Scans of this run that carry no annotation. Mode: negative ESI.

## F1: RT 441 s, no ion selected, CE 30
m/z	Intensität
59.014	100
59.038	9
78.959	14
96.967	9
99.089	9
102.966	9
104.002	9
104.954	9
127.008	14
141.012	14
142.972	9
145.990	9
150.973	9
156.981	27
157.384	5
158.975	9
167.729	5
169.664	5
172.813	9
173.011	14
174.842	14
176.011	9
177.507	5
178.963	14
179.345	5
202.979	9
206.909	9
217.002	27
340.202	9
399.523	9
437.109	9
469.217	9
488.768	9
496.817	9
545.945	9
723.904	9

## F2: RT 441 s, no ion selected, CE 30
m/z	Intensität
59.016	100
67.659	12
84.039	12
97.972	12
104.951	18
111.078	12
112.977	30
113.021	12
125.873	12
128.048	12
154.841	12
156.977	35
158.109	12
158.532	6
159.003	18
160.301	6
161.241	6
170.847	12
172.845	29
173.017	18
173.831	12
174.421	6
174.985	18
176.672	6
180.970	12
181.594	6
188.972	12
217.007	59
410.803	12
472.926	12
500.854	12
506.928	12
529.948	18
544.915	12
698.717	12
976.839	12

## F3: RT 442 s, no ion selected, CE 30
m/z	Intensität
59.015	100
71.051	9
87.038	9
91.006	9
111.072	14
112.987	36
115.035	9
127.017	9
141.031	14
142.976	9
144.977	14
146.968	9
152.507	9
156.985	23
157.026	9
158.923	9
159.747	5
160.978	14
161.217	5
161.660	5
165.748	5
167.639	5
170.825	14
171.519	5
172.442	5
173.027	18
174.991	9
180.659	9
202.979	9
216.999	23
217.997	9
262.972	9
506.912	14
529.967	14
630.751	9
881.706	9

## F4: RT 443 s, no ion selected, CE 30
m/z	Intensität
59.016	100
86.064	13
102.960	13
111.078	20
112.071	20
112.979	27
118.929	13
119.026	13
129.092	27
132.604	7
135.326	7
140.072	13
141.019	13
142.295	7
142.575	7
145.749	7
146.615	7
146.653	7
153.770	7
156.987	20
158.927	13
159.299	7
165.512	7
170.831	20
173.005	49
174.985	20
202.984	40
217.017	20
230.403	13
240.358	13
255.242	13
292.991	13
362.222	13
432.937	13
505.987	13
506.899	13

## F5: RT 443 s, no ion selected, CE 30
m/z	Intensität
59.016	100
99.042	12
102.956	30
111.086	18
112.076	12
112.991	24
118.922	18
127.009	24
129.094	12
131.072	12
141.010	18
144.988	12
148.479	6
149.399	6
150.502	6
156.986	39
157.026	12
158.995	30
162.964	12
170.831	12
173.016	24
174.982	12
185.126	12
202.979	12
217.003	61
218.644	12
240.997	12
242.985	12
256.952	12
326.905	12
387.020	12
506.917	24
535.082	12
535.880	12
545.944	12
972.721	12

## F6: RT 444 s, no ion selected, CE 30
m/z	Intensität
59.016	100
81.029	9
88.377	9
111.085	9
112.986	36
115.648	5
126.999	23
129.090	9
138.292	5
140.305	5
150.346	5
151.616	5
156.225	5
156.977	23
157.480	5
162.726	5
171.519	5
173.013	9
173.727	5
174.991	44
176.344	5
176.698	5
186.427	5
192.962	9
202.990	14
216.997	9
217.170	9
246.024	9
248.965	9
260.925	9
506.936	9
535.865	9
545.898	9
558.878	9
581.943	9
757.721	9

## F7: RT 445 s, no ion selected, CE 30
m/z	Intensität
59.014	100
108.022	15
111.084	23
112.987	46
119.026	15
142.974	23
146.980	15
156.984	38
158.927	15
162.483	8
166.705	8
169.425	8
169.706	8
171.569	8
173.008	31
174.617	15
174.989	23
175.562	8
177.014	15
177.398	8
177.660	8
178.404	8
182.303	8
184.105	15
184.674	8
185.485	8
192.351	8
195.574	8
202.984	31
217.002	92
318.992	15
332.904	15
506.931	15
529.919	23
551.924	15
821.866	15

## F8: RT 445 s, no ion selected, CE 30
m/z	Intensität
59.015	100
71.059	12
85.035	12
89.033	12
98.972	12
102.955	19
111.080	19
112.990	12
114.003	12
127.005	23
141.027	12
144.993	12
156.988	25
159.323	6
160.734	6
166.484	6
168.675	6
170.450	6
170.827	19
172.500	6
173.018	27
173.551	6
174.605	6
177.245	6
178.777	6
180.323	6
181.449	6
185.113	12
202.981	19
205.017	12
217.004	50
374.952	12
506.914	38
528.897	12
535.881	12
545.945	12

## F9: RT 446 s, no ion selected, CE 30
m/z	Intensität
59.014	100
102.948	32
107.066	11
111.081	19
112.992	17
113.014	11
115.008	11
127.017	11
129.983	16
130.213	5
133.518	5
134.200	5
134.700	5
137.057	11
156.981	32
159.005	16
160.971	11
169.025	11
170.831	16
172.999	16
173.033	11
174.999	27
178.866	11
179.061	11
188.971	11
202.975	11
217.003	21
256.962	11
284.947	11
308.956	16
383.981	11
406.977	11
412.817	11
426.038	11
450.842	11
506.907	11

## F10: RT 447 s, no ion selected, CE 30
m/z	Intensität
59.015	100
59.451	11
70.220	11
76.603	11
95.965	11
104.948	17
105.023	11
112.987	22
113.014	11
141.014	22
156.891	11
156.976	28
157.981	11
173.006	32
174.053	11
186.765	6
192.969	17
194.715	6
195.574	6
197.485	6
198.430	6
199.306	6
201.632	6
202.695	6
202.981	28
217.002	61
219.023	11
248.966	11
308.934	11
349.106	11
429.079	11
432.864	11
437.586	11
506.918	22
511.917	11
529.955	22

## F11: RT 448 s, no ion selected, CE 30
m/z	Intensität
59.017	100
73.025	10
92.924	10
102.948	16
104.955	15
111.071	15
112.984	20
116.977	10
119.040	10
120.932	10
128.041	15
132.967	15
141.016	18
147.676	5
156.995	36
162.378	5
164.770	5
168.321	5
173.010	31
174.987	10
177.516	5
178.379	5
180.399	5
184.980	10
186.721	5
195.698	5
199.360	5
202.984	15
204.314	5
212.907	10
213.597	5
217.000	41
262.982	10
403.965	10
506.899	15
759.860	10

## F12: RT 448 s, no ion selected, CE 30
m/z	Intensität
59.016	100
78.957	15
89.021	15
102.960	15
111.072	31
112.620	15
112.981	15
117.822	15
126.991	23
128.030	15
132.980	15
134.061	15
134.152	15
141.012	15
143.059	15
144.953	15
156.983	46
158.995	15
169.491	15
170.835	15
173.006	38
175.007	15
178.932	23
179.052	15
197.052	15
203.002	15
216.995	23
286.458	15
306.060	15
338.060	15
375.985	15
379.992	15
478.221	15
506.914	23
529.967	31
639.950	23

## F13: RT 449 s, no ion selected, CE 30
m/z	Intensität
54.048	11
57.855	11
59.015	100
84.044	21
92.931	11
102.954	26
109.073	11
111.084	26
112.022	11
113.054	11
118.926	11
127.001	16
128.044	11
128.961	11
129.974	11
141.029	16
143.990	11
156.983	11
158.927	11
159.000	21
173.015	26
174.998	21
188.963	16
192.962	11
200.889	11
202.986	26
215.100	11
217.002	21
217.997	11
230.736	11
319.428	11
362.633	11
529.940	21
545.973	11
731.592	11
744.128	11

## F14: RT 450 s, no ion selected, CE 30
m/z	Intensität
59.016	100
61.367	13
94.930	13
102.962	39
112.981	26
119.038	26
129.094	13
141.015	19
142.963	19
146.872	13
156.981	19
158.943	13
158.995	13
162.338	6
162.532	6
173.011	19
174.994	40
175.251	6
175.545	6
175.990	13
177.550	6
179.040	13
202.984	39
217.000	52
222.363	13
224.998	13
242.960	13
251.901	13
304.093	13
355.215	13
358.887	13
506.941	19
525.874	13
540.064	13
665.108	13
733.846	13

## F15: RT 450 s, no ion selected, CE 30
m/z	Intensität
59.014	100
71.570	19
81.865	19
84.043	37
85.076	19
86.064	19
104.961	19
111.081	37
112.987	85
127.003	19
141.015	37
147.954	19
156.975	56
170.837	28
172.821	19
173.013	37
174.982	19
175.032	19
188.088	19
188.976	19
202.979	19
208.563	19
217.001	46
281.107	19
319.056	19
353.723	19
382.026	19
447.986	19
488.081	19
506.912	28
540.051	46
664.101	39
686.106	19
699.723	19
702.078	19
946.781	19

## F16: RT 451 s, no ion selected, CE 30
m/z	Intensität
59.018	100
78.960	12
84.784	12
86.061	12
94.925	12
102.957	29
104.961	12
111.082	24
112.987	35
116.967	12
129.091	12
131.864	12
140.857	12
141.015	24
156.984	41
159.007	12
170.856	12
172.859	12
173.008	24
174.989	18
180.875	18
182.981	12
202.987	18
217.005	29
248.901	12
306.054	12
327.111	12
352.038	12
384.981	12
408.013	12
420.885	12
496.803	12
506.979	12
534.011	12
540.072	12
664.132	29

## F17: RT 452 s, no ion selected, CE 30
m/z	Intensität
59.013	100
102.956	14
111.076	21
112.988	17
119.042	12
125.034	8
128.030	8
141.023	8
144.996	8
155.252	4
155.687	4
156.985	12
158.907	8
160.984	12
163.365	4
163.657	4
164.242	4
165.479	4
168.428	4
173.010	29
174.999	8
175.394	4
176.293	4
188.989	12
201.366	8
217.005	17
231.193	8
284.668	8
507.902	8
529.967	8
540.061	17
541.073	8
664.076	8
665.139	12
867.196	8
989.650	8

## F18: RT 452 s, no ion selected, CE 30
m/z	Intensität
59.014	100
62.012	8
71.048	11
86.061	8
96.970	8
102.973	8
104.957	11
111.009	11
112.982	23
119.040	8
120.539	8
126.988	8
128.953	8
136.884	8
141.012	8
143.037	8
156.988	21
158.911	8
158.983	8
162.985	8
172.825	11
173.008	11
174.998	15
188.963	11
198.980	8
202.985	23
207.146	8
217.004	19
252.025	8
256.931	8
307.091	8
328.046	8
350.968	8
375.998	8
529.944	19
540.038	11

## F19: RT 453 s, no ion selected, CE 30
m/z	Intensität
59.015	100
69.103	11
85.059	11
98.025	11
102.959	18
111.084	26
112.987	47
116.977	11
129.029	11
132.984	11
141.018	21
143.048	11
156.982	26
158.991	11
160.662	5
162.451	5
168.478	5
169.409	5
171.378	5
171.635	11
174.580	5
174.991	21
175.679	5
180.966	16
184.093	11
188.976	11
202.993	11
217.005	47
280.857	11
294.079	11
306.087	26
381.613	11
479.874	11
506.922	16
529.931	10
530.014	11

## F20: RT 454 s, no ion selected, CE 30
m/z	Intensität
59.013	100
86.059	17
87.038	17
89.021	17
94.925	17
102.957	17
111.078	33
112.989	33
119.033	17
126.999	33
132.936	17
141.328	17
142.976	17
143.057	42
149.213	17
156.979	42
158.041	17
158.991	33
173.019	25
179.046	33
202.993	25
208.073	17
217.006	83
230.894	17
242.926	17
246.894	17
253.073	17
260.572	17
306.078	80
328.909	17
476.966	17
506.903	33
509.958	17
529.952	17
545.951	17
606.953	17

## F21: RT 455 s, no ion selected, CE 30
m/z	Intensität
59.013	100
96.921	12
97.646	12
102.957	12
111.011	12
111.078	18
111.992	12
112.988	35
124.943	12
141.018	24
143.052	24
145.007	12
156.987	18
158.125	12
158.995	12
170.840	18
174.832	12
175.004	21
179.054	18
184.976	12
188.998	18
194.980	12
202.948	12
216.997	29
254.070	34
272.091	29
273.097	12
274.220	12
277.531	12
296.677	12
306.080	76
308.081	18
328.051	29
328.432	12
505.932	18
546.007	24

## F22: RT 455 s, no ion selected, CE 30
m/z	Intensität
59.017	100
78.957	11
79.960	11
81.361	11
94.926	21
108.048	11
111.081	32
112.987	11
115.368	11
119.031	16
127.074	11
128.033	11
130.963	11
141.017	16
143.045	11
144.047	16
156.979	16
158.823	11
158.915	11
158.995	16
160.012	11
160.980	11
168.848	11
173.008	16
174.987	21
179.044	11
202.991	16
210.083	16
217.005	37
254.063	11
272.095	16
306.069	68
307.077	16
328.050	16
344.022	16
348.738	11

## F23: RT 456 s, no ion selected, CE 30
m/z	Intensität
50.645	12
59.016	100
86.073	12
102.946	25
107.046	12
111.081	12
112.977	12
128.041	12
129.087	12
141.012	16
143.055	12
158.995	31
160.008	12
160.988	25
169.466	12
171.387	6
172.459	6
173.010	25
174.991	12
176.588	6
180.485	6
184.312	6
185.519	6
192.962	12
202.997	12
210.100	12
217.007	25
228.097	19
240.968	12
288.043	12
306.073	69
328.062	25
344.019	12
390.938	12
514.825	12
562.984	12

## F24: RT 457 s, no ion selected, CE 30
m/z	Intensität
59.014	100
78.959	30
92.918	20
98.025	20
101.077	20
102.955	30
112.977	50
113.997	20
114.970	30
126.995	20
141.073	20
142.991	20
143.055	20
144.047	30
156.994	20
157.655	10
164.307	20
173.005	20
174.988	40
180.851	20
189.002	20
197.075	30
198.077	20
202.979	40
217.006	60
254.070	30
270.917	20
306.074	70
308.064	20
328.056	70
352.591	20
368.220	20
394.329	20
469.149	20
506.871	20
607.888	20

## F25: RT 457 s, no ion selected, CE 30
m/z	Intensität
51.038	12
59.013	100
59.038	24
86.023	12
92.934	12
102.953	24
105.380	12
107.943	12
111.080	35
112.987	24
118.342	6
119.045	24
123.999	12
127.067	12
128.034	12
137.291	12
142.965	12
143.071	11
143.781	6
144.740	6
156.965	18
163.535	12
168.893	12
173.020	31
177.027	12
187.007	18
202.987	35
217.002	41
218.021	12
223.020	12
254.078	12
272.087	12
306.083	29
426.025	12
506.899	12
535.880	12

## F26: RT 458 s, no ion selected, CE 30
m/z	Intensität
59.014	100
102.950	13
111.079	17
112.985	25
128.062	8
131.878	8
132.998	8
135.658	4
139.308	4
141.035	8
144.580	4
150.665	4
153.087	13
156.463	4
156.992	20
158.017	8
162.548	4
170.840	8
172.259	4
173.013	29
174.463	4
175.011	17
175.629	4
178.951	8
180.638	4
184.226	8
202.981	21
217.011	33
237.184	8
252.948	8
406.880	8
506.936	8
529.920	8
530.974	8
545.919	13
716.824	8

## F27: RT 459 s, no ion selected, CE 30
m/z	Intensität
59.014	100
69.827	8
78.959	12
96.956	12
102.961	16
112.080	12
112.986	20
127.010	8
129.094	8
141.012	8
143.045	8
153.323	4
154.479	4
155.655	4
156.977	28
158.119	12
160.566	4
166.230	4
169.252	4
169.681	4
172.459	4
173.019	16
174.836	8
174.996	20
175.545	4
175.994	8
184.967	12
188.972	8
202.989	8
217.008	36
307.064	8
346.989	8
506.917	16
529.941	12
532.892	8
535.855	12

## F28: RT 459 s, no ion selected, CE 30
m/z	Intensität
59.015	100
60.021	10
78.406	10
96.961	10
101.991	10
102.145	10
102.958	35
111.088	10
112.957	10
118.968	10
119.047	15
122.005	10
129.974	10
139.525	5
140.395	5
140.433	5
140.606	5
141.023	10
146.949	10
156.976	20
170.851	10
173.019	15
175.071	10
178.940	15
182.056	10
188.963	10
217.002	15
262.973	10
310.937	10
360.920	10
360.981	10
406.976	10
422.795	10
451.833	10
529.946	10
634.048	10

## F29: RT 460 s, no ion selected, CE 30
m/z	Intensität
59.016	87
94.921	15
96.855	15
96.967	15
111.078	43
112.979	44
116.979	22
118.989	22
119.951	15
129.091	15
134.788	7
140.996	15
141.023	16
144.988	15
145.936	15
156.979	44
158.983	15
159.363	7
160.975	15
162.766	7
164.372	7
173.016	29
174.903	15
175.007	15
182.992	15
188.963	29
202.987	22
217.005	100
238.915	15
312.150	15
363.431	15
372.037	15
400.998	15
529.957	29
688.839	15
788.593	15

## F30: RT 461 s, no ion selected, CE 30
m/z	Intensität
59.012	100
60.015	16
71.053	11
102.951	21
103.041	11
111.073	16
112.985	32
115.787	11
120.065	11
121.041	11
126.999	11
141.019	16
156.899	11
156.987	16
158.128	11
159.002	16
172.835	16
173.011	16
174.993	16
188.978	16
192.971	11
194.873	11
202.993	53
217.007	21
306.060	11
318.931	11
332.916	11
382.863	11
385.977	11
447.952	11
506.912	11
529.941	16
530.939	11
545.937	11
573.911	11
691.909	11

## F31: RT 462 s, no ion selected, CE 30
m/z	Intensität
58.596	11
59.014	100
59.040	11
78.957	23
87.056	11
92.906	11
96.977	11
98.981	11
102.957	23
111.083	23
112.987	17
118.995	11
127.003	23
127.947	11
134.977	11
141.012	23
156.447	6
156.983	17
158.284	6
159.000	17
160.260	6
160.971	11
172.813	11
172.982	10
173.017	11
174.989	17
176.938	11
178.866	23
180.979	11
202.988	17
217.006	39
374.996	11
529.981	11
544.867	11
706.996	11
778.710	11

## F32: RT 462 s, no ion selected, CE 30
m/z	Intensität
59.015	100
75.922	14
78.960	14
79.420	14
86.035	14
92.926	21
102.960	21
111.078	14
112.992	34
114.970	14
125.865	14
129.454	14
132.976	14
141.010	36
142.650	7
142.965	14
143.041	14
143.755	14
146.308	7
146.968	14
156.987	43
158.975	14
159.005	21
173.011	21
176.997	14
202.985	29
217.012	93
217.997	14
294.982	14
332.857	14
375.973	14
424.041	14
529.929	14
535.858	14
545.966	14
557.860	14

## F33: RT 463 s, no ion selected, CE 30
m/z	Intensität
59.015	100
72.944	10
84.042	10
99.001	10
102.954	15
111.081	10
112.987	17
127.006	10
141.016	10
146.972	10
156.987	10
157.046	10
158.923	10
158.993	15
160.517	10
168.848	15
170.425	5
171.245	5
173.014	25
173.292	5
174.993	35
176.588	5
177.288	5
181.611	5
183.954	10
186.765	5
188.976	10
202.993	10
203.042	10
216.992	17
324.889	10
348.859	10
454.833	10
529.950	25
534.869	10
988.556	10

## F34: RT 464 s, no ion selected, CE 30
m/z	Intensität
55.727	18
59.011	100
59.949	18
102.960	73
111.078	45
112.984	36
115.010	18
118.977	18
126.995	27
139.094	18
144.976	27
156.977	55
157.217	9
159.306	9
160.935	18
160.975	27
161.595	9
162.410	9
174.988	27
188.989	18
192.043	18
193.055	18
198.086	18
217.005	45
256.952	18
264.924	18
298.888	18
369.564	18
506.938	18
512.579	18
529.931	18
532.895	18
545.940	27
865.845	18
910.710	18
984.628	18

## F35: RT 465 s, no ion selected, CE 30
m/z	Intensität
53.367	11
59.013	100
62.935	11
86.055	11
89.020	11
102.969	11
112.982	39
114.504	11
115.079	11
116.950	11
126.991	11
129.090	22
129.988	17
143.044	11
144.992	11
146.964	11
156.985	22
158.108	11
159.003	11
164.611	11
168.830	17
170.833	17
173.017	11
174.952	11
174.993	17
187.437	11
202.984	17
216.998	39
298.889	17
303.895	11
506.909	11
529.940	33
542.891	11
545.919	17
558.840	17
574.840	11

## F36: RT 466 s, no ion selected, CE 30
m/z	Intensität
59.012	100
60.023	11
78.962	11
89.027	11
94.927	11
102.953	17
112.984	28
129.086	28
141.009	34
148.764	6
152.303	6
155.267	6
156.982	39
157.408	6
158.982	17
160.774	6
161.732	6
163.365	6
166.254	6
167.524	6
171.303	6
173.014	28
173.400	6
173.727	6
174.995	23
180.979	11
202.984	17
217.011	34
245.815	17
355.222	11
512.186	11
529.947	17
674.657	17
690.918	11
724.773	11
806.792	11

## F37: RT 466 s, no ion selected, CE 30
m/z	Intensität
59.014	100
60.020	15
78.962	15
86.064	15
92.924	15
102.956	15
111.077	15
112.987	42
116.984	15
118.971	15
126.995	15
129.097	38
141.026	15
142.968	15
156.973	31
158.128	15
159.371	8
166.336	8
167.655	8
170.772	15
171.677	8
171.718	8
173.008	15
174.989	46
175.213	15
177.254	8
178.353	8
188.963	15
217.006	23
242.960	15
368.209	15
373.353	15
506.948	33
529.945	31
545.939	23
700.619	15

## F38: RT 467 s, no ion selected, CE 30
m/z	Intensität
59.013	100
60.020	12
111.080	31
112.982	30
114.064	12
119.033	19
126.991	19
127.034	12
129.094	50
141.011	25
142.979	12
146.987	12
151.015	12
156.988	40
158.995	12
167.573	6
168.724	6
170.698	6
171.386	6
172.825	12
173.013	56
175.012	12
177.482	6
177.643	6
187.718	6
188.650	6
195.653	6
199.637	6
217.011	62
242.960	12
250.789	12
292.478	12
381.638	12
408.871	12
529.928	19
545.936	12

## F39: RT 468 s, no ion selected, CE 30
m/z	Intensität
59.014	100
60.018	12
83.047	12
86.061	12
92.928	18
102.963	51
104.551	12
111.073	18
112.977	24
128.971	12
129.108	12
141.010	18
142.438	6
143.400	6
156.086	12
156.990	12
158.927	12
160.489	12
172.938	12
173.022	24
174.840	12
174.989	35
202.997	12
217.002	35
256.962	12
279.982	12
336.885	12
368.895	12
472.812	12
479.763	12
529.938	24
535.875	12
551.955	12
585.255	12
585.347	12
648.818	12

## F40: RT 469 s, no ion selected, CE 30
m/z	Intensität
59.014	100
61.089	13
86.060	40
96.967	13
100.050	13
102.956	27
111.077	13
124.011	20
126.999	20
129.091	73
129.674	13
140.008	13
141.011	13
143.321	13
144.986	20
156.987	47
158.124	13
158.432	13
160.995	13
165.365	7
170.828	20
172.534	7
172.633	7
174.689	7
174.986	13
176.723	7
191.367	13
202.991	27
203.047	13
216.996	20
223.048	13
332.080	13
369.206	13
384.909	13
424.903	13
529.928	61

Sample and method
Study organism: Drosophila melanogaster
Mass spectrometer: Waters Xevo QTofMS
Sample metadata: age: 7 days; strain: w1118; organism: Drosophila melanogaster
Dataset: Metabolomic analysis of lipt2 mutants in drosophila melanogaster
